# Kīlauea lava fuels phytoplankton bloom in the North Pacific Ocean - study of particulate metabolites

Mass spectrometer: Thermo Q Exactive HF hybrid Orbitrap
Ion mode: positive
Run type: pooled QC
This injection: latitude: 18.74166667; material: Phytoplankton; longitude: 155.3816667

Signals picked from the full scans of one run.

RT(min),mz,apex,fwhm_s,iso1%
1.59,249.185,3.8e4,63,-
1.59,172.996,3.7e4,3,-
1.59,167.982,3.4e4,12,-
1.59,223.063,3.4e4,34,-
1.59,210.058,3.8e5,207,-
1.59,148.112,6.6e4,20,-
1.59,200.991,4.7e4,3,-
1.59,340.072,4.3e4,24,-
1.59,127.967,3.7e4,4,-
1.60,241.216,4.3e4,60,-
1.60,133.101,4.2e4,123,-
1.61,163.042,1.1e5,3,-
1.61,260.954,4.0e4,2,-
1.61,107.951,3.5e4,9,-
1.62,369.050,4.1e4,26,-
1.62,100.033,3.8e4,9,-
1.62,231.170,2.9e5,4,13
1.62,94.547,8.2e4,17,-
1.62,284.870,3.7e4,5,-
1.62,329.040,3.5e4,3,-
1.63,283.175,5.7e5,3,14
1.63,305.157,2.1e5,3,-
1.63,328.233,1.6e5,3,-
1.63,298.111,7.8e4,4,-
1.63,173.958,4.4e4,9,-
1.63,194.067,1.2e5,3,-
1.64,332.955,3.7e4,6,-
1.64,181.086,4.7e4,18,-
1.64,155.975,3.8e4,139,-
1.65,171.102,1.0e5,9,-
1.65,103.051,3.9e4,47,-
1.65,216.096,1.8e5,37,-
1.66,294.145,1.9e5,3,-
1.66,200.991,4.7e4,3,-
1.66,262.933,3.6e4,6,-
1.66,114.055,3.5e4,49,-
1.66,344.205,8.1e4,3,-
1.66,360.223,5.0e4,4,-
1.66,167.070,4.3e4,2,-
1.67,237.123,2.1e5,4,13
1.67,166.086,4.3e4,13,-
1.68,297.154,4.1e4,2,-
1.68,152.016,3.4e4,42,-
1.68,314.181,1.2e5,3,-
1.68,131.534,3.8e4,8,-
1.69,267.134,8.8e4,3,-
1.69,192.138,3.5e4,5,-
1.69,302.196,9.9e4,3,-
1.69,173.958,4.3e4,17,-
1.70,171.101,9.8e4,6,-
1.70,193.143,3.4e4,2,-
1.71,128.071,6.1e4,6,-
1.71,214.901,4.4e4,11,-
1.71,197.122,5.2e4,2,-
1.71,195.110,4.4e4,2,-
1.71,160.987,4.0e4,21,-
1.72,200.991,5.1e4,3,-
1.72,196.116,5.0e4,3,-
1.73,181.086,3.7e4,3,-
1.73,217.954,3.4e4,28,-
1.74,170.469,4.0e4,33,-
1.74,185.117,7.3e4,4,-
1.74,429.271,4.1e4,2,-
1.74,127.967,3.7e4,79,-
1.74,113.017,3.5e4,8,-
1.75,204.136,5.1e4,3,-
1.75,172.996,4.9e4,9,-
1.75,200.991,4.7e4,4,-
1.76,141.983,7.6e4,11,-
1.76,113.036,3.4e4,6,-
1.76,114.074,1.8e5,4,-
1.76,281.150,1.2e5,3,-
1.76,134.063,8.3e4,4,-
1.76,229.072,6.6e4,199,-
1.76,297.898,3.6e4,31,-
1.77,215.125,1.5e5,6,-
1.77,185.117,6.3e4,3,-
1.77,181.086,4.5e4,5,-
1.77,193.144,5.7e4,6,-
1.77,123.044,4.3e4,11,-
1.77,140.996,4.0e4,19,-
1.78,270.134,3.6e4,4,-
1.79,158.154,5.7e4,73,-
1.79,161.970,4.0e4,4,-
1.80,295.129,2.7e5,4,16
1.80,417.715,1.0e5,3,34
1.80,174.977,3.4e4,17,-
1.80,185.117,5.5e4,2,-
1.80,103.032,3.6e4,20,-
1.81,99.014,9.9e4,4,-
1.81,172.996,4.2e4,4,-
1.81,130.159,6.3e5,3,10
1.81,455.239,6.8e4,4,-
1.81,200.991,4.6e4,3,-
1.81,148.522,4.0e4,16,-
1.81,107.050,3.8e4,150,-
1.82,228.123,9.7e4,3,-
1.82,131.534,3.9e4,6,-
1.83,171.102,9.6e4,7,-
1.83,100.033,4.5e4,87,-
